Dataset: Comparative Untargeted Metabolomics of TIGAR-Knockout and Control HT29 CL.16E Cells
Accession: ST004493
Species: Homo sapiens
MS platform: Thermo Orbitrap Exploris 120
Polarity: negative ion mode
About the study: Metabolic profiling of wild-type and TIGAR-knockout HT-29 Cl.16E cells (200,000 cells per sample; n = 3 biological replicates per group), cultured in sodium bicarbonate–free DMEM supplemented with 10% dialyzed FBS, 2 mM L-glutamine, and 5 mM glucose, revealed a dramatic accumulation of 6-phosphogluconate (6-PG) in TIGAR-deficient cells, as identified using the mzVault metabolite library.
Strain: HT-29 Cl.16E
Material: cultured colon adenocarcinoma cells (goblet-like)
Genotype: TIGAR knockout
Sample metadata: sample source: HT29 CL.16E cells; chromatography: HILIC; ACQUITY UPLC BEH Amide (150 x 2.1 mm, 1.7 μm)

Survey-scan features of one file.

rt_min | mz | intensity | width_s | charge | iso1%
1.43 | 94.925 | 3.1e6 | 104 | - | -
1.43 | 527.299 | 5.7e5 | 2 | - | -
1.43 | 165.837 | 5.1e5 | 5 | - | -
1.43 | 208.065 | 1.9e6 | 3 | 1 | 8
1.43 | 826.553 | 6.2e5 | 4 | 1 | 49
1.44 | 176.039 | 7.4e5 | 4 | - | -
1.44 | 866.547 | 5.1e5 | 3 | 1 | 49
1.45 | 92.928 | 4.3e6 | 66 | - | -
1.45 | 840.532 | 9.9e5 | 5 | 1 | 52
1.45 | 190.054 | 7.4e5 | 4 | 1 | 17
1.45 | 842.550 | 7.0e5 | 5 | 1 | 50
1.47 | 155.028 | 4.9e5 | 4 | - | -
1.48 | 198.034 | 1.4e6 | 3 | 1 | 9
1.48 | 821.567 | 1.2e6 | 21 | - | -
1.48 | 822.559 | 8.2e5 | 7 | - | -
1.49 | 814.516 | 5.7e5 | 9 | 1 | 55
1.53 | 124.972 | 5.6e5 | 16 | - | -
1.53 | 140.986 | 9.6e5 | 17 | - | -
1.53 | 114.936 | 5.2e5 | 12 | - | -
1.54 | 163.040 | 6.3e5 | 14 | - | -
1.54 | 339.058 | 5.2e5 | 6 | - | -
1.55 | 135.945 | 5.8e6 | 2 | - | -
1.56 | 91.055 | 1.0e6 | 13 | - | -
1.56 | 256.997 | 2.2e6 | 9 | - | -
1.57 | 333.092 | 6.7e5 | 3 | - | -
1.57 | 509.288 | 5.4e5 | 5 | - | -
1.57 | 379.062 | 1.3e6 | 3 | 1 | 21
1.57 | 87.009 | 3.3e6 | 7 | 1 | 4
1.57 | 192.049 | 8.8e5 | 3 | - | -
1.58 | 152.027 | 6.2e5 | 12 | - | -
1.58 | 196.017 | 2.0e6 | 12 | - | -
1.60 | 135.945 | 6.0e6 | 3 | - | -
1.60 | 198.014 | 7.1e5 | 12 | - | -
1.62 | 135.945 | 5.7e6 | 12 | - | -
1.62 | 619.337 | 2.4e6 | 2 | 1 | 36
1.62 | 583.360 | 5.3e5 | 2 | 1 | 35
1.62 | 300.040 | 4.9e5 | 94 | - | -
1.64 | 513.320 | 1.2e6 | 15 | - | -
1.64 | 196.011 | 5.8e5 | 5 | - | -
1.68 | 101.036 | 7.9e5 | 5 | - | -
1.68 | 166.018 | 6.6e5 | 7 | - | -
1.69 | 816.533 | 6.4e5 | 23 | - | -
1.69 | 226.028 | 5.2e5 | 3 | - | -
1.70 | 752.537 | 8.6e5 | 22 | - | -
1.73 | 198.034 | 5.7e5 | 8 | - | -
1.73 | 553.277 | 6.8e5 | 20 | - | -
1.73 | 778.552 | 5.7e5 | 22 | - | -
1.75 | 820.564 | 2.1e6 | 22 | - | -
1.75 | 764.500 | 3.0e6 | 25 | 1 | 45
1.75 | 552.273 | 2.5e6 | 18 | - | -
1.75 | 554.289 | 9.8e5 | 18 | - | -
1.75 | 818.548 | 8.5e5 | 21 | - | -
1.75 | 371.104 | 7.7e5 | 63 | - | -
1.75 | 796.544 | 7.4e5 | 19 | - | -
1.75 | 342.078 | 5.7e5 | 110 | - | -
1.76 | 398.104 | 1.5e6 | 110 | - | -
1.76 | 806.547 | 5.3e5 | 6 | 1 | 42
1.76 | 279.093 | 5.1e5 | 47 | - | -
1.77 | 790.516 | 6.4e5 | 22 | - | -
1.77 | 528.273 | 2.8e6 | 22 | 1 | 29
1.79 | 795.532 | 9.8e5 | 22 | - | -
1.80 | 400.101 | 5.4e5 | 63 | - | -
1.80 | 506.289 | 2.1e6 | 24 | - | -
1.80 | 780.532 | 4.9e5 | 22 | - | -
1.82 | 333.111 | 5.4e5 | 6 | - | -
1.85 | 526.258 | 1.8e6 | 30 | - | -
1.88 | 135.945 | 5.5e6 | 4 | - | -
1.90 | 351.102 | 6.1e5 | 11 | - | -
1.91 | 527.261 | 5.4e5 | 30 | - | -
1.93 | 135.945 | 6.1e6 | 2 | - | -
1.94 | 349.105 | 1.8e6 | 12 | - | -
1.99 | 277.014 | 6.4e5 | 34 | - | -
2.01 | 276.030 | 8.7e5 | 51 | - | -
2.02 | 166.062 | 1.3e6 | 85 | - | -
2.03 | 507.292 | 5.3e5 | 25 | - | -
2.11 | 740.481 | 6.2e5 | 33 | - | -
2.12 | 99.009 | 7.0e5 | 18 | - | -
2.16 | 738.485 | 1.9e6 | 34 | 1 | 44
2.16 | 172.040 | 5.9e5 | 22 | - | -
2.16 | 476.278 | 1.3e6 | 11 | 1 | 25
2.16 | 474.262 | 9.1e5 | 16 | 1 | 28
2.20 | 689.996 | 5.5e5 | 4 | 1 | 30
2.23 | 197.057 | 4.9e5 | 76 | - | -
2.25 | 513.320 | 8.4e5 | 5 | 1 | 29
2.25 | 111.020 | 5.4e5 | 7 | - | -
2.25 | 194.057 | 5.2e5 | 56 | - | -
2.27 | 96.960 | 9.2e5 | 8 | - | -
2.29 | 230.024 | 5.3e5 | 46 | - | -
2.30 | 75.009 | 1.2e6 | 23 | - | -
2.31 | 193.979 | 8.5e5 | 68 | - | -
2.31 | 730.003 | 7.9e5 | 9 | - | -
2.31 | 746.513 | 6.6e5 | 14 | - | -
2.35 | 115.040 | 3.8e6 | 9 | 1 | 6
2.35 | 177.040 | 1.7e6 | 21 | - | -
2.35 | 242.025 | 9.8e5 | 20 | - | -
2.36 | 1016.015 | 5.4e5 | 33 | - | -
2.37 | 183.007 | 4.9e6 | 9 | 1 | 7
2.37 | 140.976 | 1.7e6 | 72 | - | -
2.37 | 139.938 | 5.3e5 | 70 | - | -
2.38 | 932.259 | 4.8e5 | 17 | - | -
2.39 | 839.006 | 9.6e5 | 52 | - | -
2.41 | 332.059 | 1.5e6 | 27 | 1 | 14
2.41 | 240.028 | 2.8e6 | 21 | 1 | 10
2.42 | 720.498 | 7.8e5 | 11 | - | -
2.42 | 836.508 | 7.4e5 | 36 | - | -
2.43 | 695.998 | 1.2e6 | 43 | - | -
2.43 | 478.257 | 9.3e5 | 28 | - | -
2.44 | 931.261 | 5.0e5 | 3 | - | -
2.44 | 279.029 | 5.1e5 | 32 | - | -
2.45 | 201.067 | 5.2e5 | 30 | - | -
2.46 | 80.965 | 4.6e6 | 8 | - | -
2.46 | 692.670 | 5.6e5 | 31 | - | -
2.47 | 927.010 | 5.2e5 | 10 | - | -
2.47 | 157.077 | 4.9e5 | 31 | - | -
2.48 | 125.946 | 5.1e5 | 64 | - | -
2.48 | 1014.683 | 5.3e5 | 4 | - | -
2.49 | 840.003 | 1.3e6 | 52 | - | -
2.49 | 945.011 | 1.1e6 | 42 | - | -
2.49 | 840.669 | 5.9e5 | 5 | - | -
2.49 | 930.762 | 5.4e5 | 22 | - | -
2.51 | 766.004 | 6.2e5 | 9 | - | -
2.52 | 87.009 | 3.6e6 | 16 | - | -
2.52 | 243.096 | 3.1e6 | 5 | 1 | 18
2.52 | 238.012 | 9.7e5 | 5 | - | -
2.52 | 978.016 | 7.8e5 | 49 | - | -
2.53 | 142.973 | 1.6e6 | 73 | - | -
2.53 | 287.086 | 1.0e6 | 4 | - | -
2.53 | 109.942 | 5.2e5 | 69 | - | -
2.53 | 515.992 | 5.0e5 | 6 | - | -
2.54 | 114.936 | 3.3e6 | 8 | - | -
2.55 | 123.902 | 2.5e6 | 9 | - | -
2.55 | 116.935 | 1.5e6 | 9 | - | -
2.55 | 927.676 | 5.2e5 | 33 | - | -
2.56 | 872.010 | 8.3e5 | 53 | - | -
2.56 | 167.837 | 1.1e6 | 18 | - | -
2.56 | 169.834 | 9.3e5 | 17 | - | -
2.56 | 125.899 | 6.3e5 | 9 | - | -
2.57 | 983.342 | 6.2e5 | 25 | - | -
2.57 | 158.871 | 6.4e5 | 9 | - | -
2.57 | 498.990 | 5.9e5 | 58 | - | -
2.58 | 125.900 | 1.0e6 | 8 | - | -
2.58 | 498.324 | 6.5e5 | 8 | - | -
2.58 | 273.128 | 1.2e6 | 43 | 1 | 17
2.59 | 195.008 | 7.4e5 | 6 | - | -
2.59 | 137.987 | 1.0e6 | 12 | - | -
2.59 | 766.670 | 7.2e5 | 18 | - | -
2.59 | 497.659 | 5.1e5 | 17 | - | -
2.60 | 874.007 | 9.1e5 | 54 | - | -
2.61 | 70.946 | 1.8e6 | 68 | - | -
2.61 | 72.943 | 1.2e6 | 68 | - | -
2.62 | 695.333 | 1.2e6 | 56 | 1 | 15
2.62 | 977.351 | 6.0e5 | 16 | - | -
2.62 | 248.080 | 5.5e5 | 11 | 2 | 35
2.63 | 836.009 | 1.6e6 | 58 | - | -
2.63 | 838.672 | 1.3e6 | 52 | - | -
2.63 | 945.343 | 5.3e5 | 14 | - | -
2.63 | 195.976 | 1.1e6 | 73 | - | -
2.63 | 96.960 | 4.9e5 | 9 | - | -
2.63 | 497.167 | 5.1e5 | 11 | - | -
2.64 | 836.675 | 1.6e6 | 57 | 1 | 23
2.64 | 693.336 | 8.8e5 | 50 | - | -
2.64 | 92.928 | 4.4e6 | 36 | - | -
2.64 | 694.667 | 1.2e6 | 58 | - | -
2.64 | 697.330 | 6.9e5 | 24 | - | -
2.64 | 697.996 | 4.9e5 | 27 | - | -
2.65 | 87.973 | 1.1e6 | 68 | - | -
2.65 | 783.671 | 6.0e5 | 9 | - | -
2.66 | 838.505 | 9.0e5 | 11 | 1 | 72
2.66 | 149.987 | 5.9e5 | 13 | - | -
2.66 | 231.028 | 1.2e6 | 17 | - | -
2.66 | 89.970 | 8.2e5 | 69 | - | -
2.66 | 731.334 | 4.8e5 | 25 | - | -
2.67 | 785.669 | 4.9e5 | 29 | - | -
2.67 | 980.013 | 1.3e6 | 50 | - | -
2.67 | 233.025 | 5.1e5 | 18 | - | -
2.67 | 730.668 | 5.5e5 | 23 | - | -
2.68 | 149.024 | 2.1e6 | 18 | - | -
2.68 | 945.510 | 1.0e6 | 37 | - | -
2.68 | 212.033 | 3.5e6 | 32 | - | -
2.68 | 214.030 | 1.3e6 | 32 | - | -
2.68 | 834.678 | 5.5e5 | 6 | - | -
2.69 | 943.513 | 9.5e5 | 44 | - | -
2.69 | 982.011 | 9.1e5 | 50 | - | -
2.69 | 689.996 | 7.1e5 | 3 | 1 | 36
2.69 | 687.999 | 5.8e5 | 3 | - | -
2.69 | 925.679 | 5.0e5 | 8 | - | -
2.70 | 242.176 | 2.2e6 | 3 | 1 | 16
2.70 | 784.337 | 6.7e5 | 39 | - | -
2.70 | 947.008 | 6.6e5 | 18 | - | -
2.71 | 942.015 | 6.6e5 | 22 | - | -
2.71 | 96.922 | 6.5e5 | 93 | - | -
2.71 | 926.344 | 5.7e5 | 5 | - | -
2.71 | 121.030 | 5.5e5 | 23 | - | -
2.71 | 1016.680 | 5.4e5 | 5 | - | -
2.71 | 837.340 | 1.5e6 | 57 | - | -
2.72 | 871.344 | 7.2e5 | 28 | - | -
2.73 | 944.012 | 1.5e6 | 45 | - | -
2.73 | 873.341 | 1.1e6 | 53 | - | -
2.73 | 696.664 | 8.3e5 | 50 | - | -
2.73 | 767.335 | 6.1e5 | 14 | - | -
2.73 | 980.679 | 1.1e6 | 52 | - | -
2.73 | 765.338 | 5.3e5 | 33 | - | -
2.73 | 942.680 | 4.9e5 | 4 | - | -
2.74 | 144.970 | 6.6e5 | 67 | - | -
2.74 | 1017.346 | 5.1e5 | 21 | - | -
2.75 | 979.348 | 1.1e6 | 53 | - | -
2.75 | 835.343 | 8.2e5 | 42 | 1 | 31
2.76 | 694.002 | 1.0e6 | 56 | - | -
2.76 | 875.339 | 7.0e5 | 25 | - | -
2.76 | 942.514 | 6.1e5 | 16 | - | -
2.76 | 500.322 | 5.3e5 | 19 | - | -
2.76 | 944.512 | 1.0e6 | 48 | - | -
2.76 | 197.973 | 5.8e5 | 65 | - | -
2.76 | 837.008 | 1.2e6 | 46 | - | -
2.76 | 931.760 | 6.2e5 | 5 | - | -
2.77 | 305.097 | 1.1e6 | 5 | - | -
2.77 | 978.682 | 1.1e6 | 47 | - | -
2.78 | 982.676 | 7.7e5 | 11 | - | -
2.78 | 800.673 | 5.7e5 | 5 | - | -
2.80 | 176.056 | 9.5e5 | 33 | - | -
2.80 | 687.999 | 3.1e6 | 3 | 1 | 28
2.80 | 837.507 | 1.1e6 | 14 | - | -
2.80 | 872.676 | 9.5e5 | 45 | - | -
2.80 | 785.003 | 8.2e5 | 31 | - | -
2.81 | 689.996 | 3.9e6 | 3 | 1 | 29
2.81 | 838.006 | 2.2e6 | 57 | - | -
2.81 | 732.000 | 7.1e5 | 5 | - | -
2.81 | 944.678 | 5.3e5 | 16 | - | -
2.81 | 731.001 | 5.0e5 | 9 | 2 | 86
2.81 | 116.035 | 4.9e5 | 33 | - | -
2.81 | 79.957 | 1.4e6 | 20 | - | -
2.81 | 946.509 | 6.9e5 | 14 | - | -
2.82 | 839.337 | 1.2e6 | 44 | - | -
2.82 | 876.005 | 5.4e5 | 13 | - | -
2.82 | 123.949 | 5.1e5 | 62 | - | -
2.82 | 94.981 | 3.8e6 | 22 | - | -
2.82 | 499.656 | 5.5e5 | 4 | - | -
2.83 | 946.010 | 1.2e6 | 48 | - | -
2.83 | 783.006 | 9.7e5 | 7 | 1 | 48
2.84 | 140.986 | 3.1e6 | 20 | - | -
2.84 | 834.012 | 4.8e5 | 35 | - | -
2.84 | 497.288 | 5.4e5 | 11 | 1 | 27
2.85 | 943.014 | 8.7e5 | 33 | - | -
2.86 | 874.673 | 7.8e5 | 49 | - | -
2.86 | 124.972 | 1.5e6 | 20 | - | -
2.86 | 112.988 | 1.0e6 | 13 | - | -
2.89 | 242.176 | 1.6e6 | 6 | 1 | 15
2.92 | 840.531 | 9.7e5 | 3 | 1 | 50
2.94 | 842.549 | 6.4e5 | 5 | - | -
2.95 | 305.097 | 1.2e6 | 3 | - | -
2.95 | 814.516 | 6.0e5 | 3 | 1 | 57
2.95 | 261.107 | 5.6e5 | 4 | - | -
2.96 | 820.563 | 4.4e6 | 4 | 1 | 49
2.96 | 816.533 | 7.0e5 | 5 | 1 | 47
2.97 | 818.548 | 1.5e6 | 3 | 1 | 47
2.97 | 750.521 | 5.9e5 | 5 | 1 | 45
2.97 | 135.945 | 5.4e6 | 12 | - | -
2.97 | 200.050 | 8.7e5 | 30 | - | -
2.98 | 806.547 | 7.5e5 | 4 | 1 | 45
2.99 | 778.552 | 8.8e5 | 4 | 1 | 54
2.99 | 780.569 | 6.3e5 | 4 | - | -
2.99 | 88.060 | 6.0e5 | 3 | - | -
2.99 | 790.516 | 9.2e5 | 3 | 1 | 61
3.00 | 796.544 | 1.6e6 | 4 | 1 | 55
3.01 | 778.516 | 7.7e5 | 3 | 1 | 48
3.01 | 752.537 | 1.9e6 | 4 | 1 | 39
3.01 | 183.007 | 1.2e6 | 10 | - | -
3.01 | 119.035 | 8.3e5 | 11 | - | -
3.01 | 780.532 | 8.2e5 | 4 | 1 | 48
3.01 | 101.036 | 6.8e5 | 7 | - | -
3.01 | 185.004 | 5.0e5 | 9 | - | -
3.02 | 246.073 | 2.9e6 | 5 | 1 | 9
3.02 | 228.028 | 1.4e6 | 9 | 1 | 11
3.02 | 410.058 | 7.9e5 | 3 | 1 | 20
3.02 | 129.031 | 2.9e6 | 5 | - | -
3.03 | 764.500 | 4.2e6 | 3 | 1 | 44
3.03 | 85.169 | 6.9e5 | 3 | - | -
3.04 | 752.501 | 6.6e5 | 3 | 1 | 48
3.05 | 738.485 | 3.6e6 | 3 | 1 | 43
3.05 | 167.837 | 6.5e5 | 5 | - | -
3.06 | 215.014 | 3.1e6 | 13 | - | -
3.08 | 100.004 | 1.2e6 | 10 | - | -
3.08 | 232.925 | 9.3e5 | 20 | - | -
3.08 | 712.469 | 7.4e5 | 2 | 1 | 35
3.09 | 214.021 | 6.1e5 | 12 | 1 | 25
3.10 | 160.911 | 1.4e6 | 4 | - | -
3.11 | 158.912 | 1.5e6 | 4 | - | -
3.11 | 177.040 | 1.3e6 | 12 | - | -
3.11 | 176.843 | 7.0e5 | 4 | - | -
3.11 | 178.843 | 6.7e5 | 5 | - | -
3.11 | 129.019 | 5.8e5 | 12 | - | -
3.11 | 208.935 | 5.3e5 | 21 | - | -
3.11 | 225.052 | 5.1e5 | 5 | - | -
3.12 | 288.047 | 2.4e6 | 4 | 1 | 9
3.12 | 447.048 | 6.3e5 | 3 | 1 | 21
3.13 | 409.074 | 1.5e6 | 3 | 1 | 22
3.13 | 445.051 | 8.7e5 | 3 | 1 | 19
3.13 | 553.307 | 5.6e5 | 4 | 1 | 35
3.14 | 114.936 | 9.2e5 | 5 | - | -
3.14 | 116.935 | 4.9e5 | 4 | - | -
3.15 | 123.902 | 1.3e6 | 6 | - | -
3.15 | 167.837 | 7.3e5 | 3 | - | -
3.15 | 125.900 | 5.6e5 | 6 | - | -
3.15 | 556.306 | 9.4e5 | 3 | 1 | 33
3.16 | 226.028 | 3.5e6 | 4 | 1 | 11
3.16 | 329.191 | 1.2e6 | 2 | 1 | 17
3.17 | 412.074 | 7.0e5 | 3 | 1 | 19
3.20 | 584.313 | 1.2e6 | 6 | - | -
3.20 | 240.043 | 9.1e5 | 4 | - | -
3.21 | 552.273 | 2.6e6 | 2 | 1 | 31
3.21 | 554.289 | 9.7e5 | 2 | 1 | 29
3.22 | 528.273 | 3.7e6 | 2 | 1 | 28
3.22 | 307.112 | 8.9e5 | 2 | 1 | 15
3.22 | 288.030 | 6.0e5 | 2 | - | -
3.22 | 224.068 | 4.6e6 | 2 | 1 | 11
3.22 | 287.063 | 2.7e6 | 2 | 1 | 9
3.22 | 180.078 | 7.6e5 | 2 | - | -
3.22 | 684.401 | 7.0e5 | 4 | 1 | 46
3.22 | 241.119 | 5.1e5 | 14 | - | -
3.23 | 506.289 | 2.8e6 | 2 | 1 | 27
3.23 | 168.989 | 2.0e6 | 23 | - | -
3.23 | 323.040 | 5.3e5 | 2 | - | -
3.23 | 384.971 | 3.0e6 | 44 | - | -
3.24 | 526.257 | 3.3e6 | 2 | 1 | 30
3.24 | 558.297 | 4.8e5 | 5 | - | -
3.24 | 87.009 | 9.3e5 | 4 | - | -
3.25 | 436.283 | 1.3e6 | 9 | 1 | 25
3.25 | 255.233 | 1.0e6 | 24 | - | -
3.25 | 504.273 | 6.8e5 | 2 | 1 | 27
3.25 | 236.093 | 5.6e5 | 2 | 1 | 12
3.26 | 556.281 | 1.5e6 | 4 | 1 | 27
3.27 | 478.257 | 2.1e6 | 2 | 1 | 26
3.29 | 137.987 | 5.9e6 | 5 | 1 | 2
3.30 | 584.313 | 1.7e6 | 2 | 1 | 32
3.30 | 80.965 | 7.1e5 | 5 | - | -
3.32 | 558.297 | 6.0e5 | 2 | 1 | 24
3.32 | 202.108 | 5.4e5 | 2 | - | -
3.33 | 835.534 | 5.4e5 | 2 | 1 | 46
3.34 | 556.281 | 1.7e6 | 2 | 1 | 31
3.36 | 168.989 | 1.9e6 | 17 | - | -
3.36 | 227.067 | 5.8e5 | 9 | - | -
3.37 | 737.537 | 7.5e5 | 2 | 1 | 43
3.37 | 735.521 | 5.7e5 | 2 | 1 | 55
3.37 | 225.052 | 1.7e6 | 2 | 1 | 9
3.37 | 298.050 | 6.1e5 | 2 | 1 | 14
3.38 | 284.035 | 2.9e6 | 2 | 1 | 12
3.38 | 320.011 | 6.5e5 | 2 | 1 | 14
3.40 | 464.314 | 1.2e6 | 2 | 1 | 26
3.40 | 689.996 | 9.4e5 | 2 | 1 | 28
3.40 | 687.999 | 7.4e5 | 2 | 1 | 29
3.42 | 192.067 | 1.0e6 | 2 | 1 | 10
3.42 | 524.278 | 7.0e5 | 2 | 1 | 30
3.42 | 74.025 | 5.2e5 | 2 | - | -
3.43 | 500.278 | 1.1e6 | 2 | 1 | 27
3.43 | 224.068 | 2.1e6 | 2 | 1 | 10
3.43 | 283.051 | 1.4e6 | 2 | 1 | 14
3.44 | 436.283 | 3.2e6 | 2 | 1 | 26
3.44 | 98.025 | 2.2e6 | 3 | 1 | 5
3.44 | 478.294 | 1.3e6 | 2 | 1 | 27
3.44 | 354.203 | 6.8e5 | 2 | 1 | 18
3.45 | 285.126 | 3.0e6 | 3 | 1 | 14
3.45 | 498.262 | 8.4e5 | 2 | 1 | 28
3.47 | 558.333 | 1.8e6 | 4 | 1 | 34
3.48 | 556.318 | 3.5e6 | 4 | 1 | 29
3.48 | 480.309 | 7.9e5 | 3 | 1 | 24
3.48 | 500.278 | 6.0e5 | 2 | - | -
3.49 | 450.262 | 6.5e5 | 2 | 1 | 26
3.49 | 178.051 | 5.1e5 | 2 | - | -
3.50 | 478.294 | 1.6e6 | 2 | 1 | 26
3.50 | 225.052 | 5.7e5 | 2 | - | -
3.50 | 498.262 | 5.2e5 | 2 | 1 | 26
3.51 | 485.092 | 2.8e6 | 2 | 1 | 17
3.51 | 475.286 | 5.1e5 | 2 | 1 | 32
3.51 | 530.302 | 5.7e6 | 4 | 1 | 26
3.51 | 486.076 | 8.8e5 | 2 | 1 | 16
3.52 | 452.278 | 7.0e5 | 2 | 1 | 23
3.53 | 528.286 | 1.2e6 | 6 | 1 | 26
3.54 | 450.262 | 5.2e5 | 2 | - | -
3.54 | 190.054 | 7.9e5 | 2 | 1 | 11
3.54 | 305.038 | 6.5e5 | 2 | - | -
3.55 | 273.128 | 4.5e6 | 2 | 1 | 13
3.55 | 243.044 | 5.2e5 | 2 | - | -
3.56 | 516.323 | 1.2e6 | 3 | 1 | 33
3.56 | 176.039 | 7.6e5 | 2 | - | -
3.57 | 160.007 | 9.8e5 | 4 | - | -
3.58 | 777.449 | 5.6e5 | 2 | 1 | 46
3.59 | 208.065 | 1.7e6 | 2 | 1 | 8
3.59 | 751.434 | 9.8e5 | 2 | 1 | 46
3.59 | 275.104 | 1.6e6 | 2 | 1 | 18
3.59 | 248.035 | 8.4e5 | 2 | - | -
3.61 | 675.373 | 2.4e6 | 3 | 1 | 35
3.61 | 112.986 | 1.4e6 | 20 | - | -
3.61 | 522.284 | 2.9e6 | 2 | 1 | 26
3.61 | 117.019 | 2.2e6 | 10 | - | -
3.61 | 526.165 | 1.9e6 | 2 | - | -
3.61 | 621.305 | 6.0e5 | 1 | - | -
3.61 | 407.220 | 5.0e5 | 2 | - | -
3.62 | 524.299 | 4.0e6 | 2 | 1 | 27
3.62 | 98.025 | 3.7e6 | 1 | - | -
3.62 | 197.130 | 5.4e5 | 1 | - | -
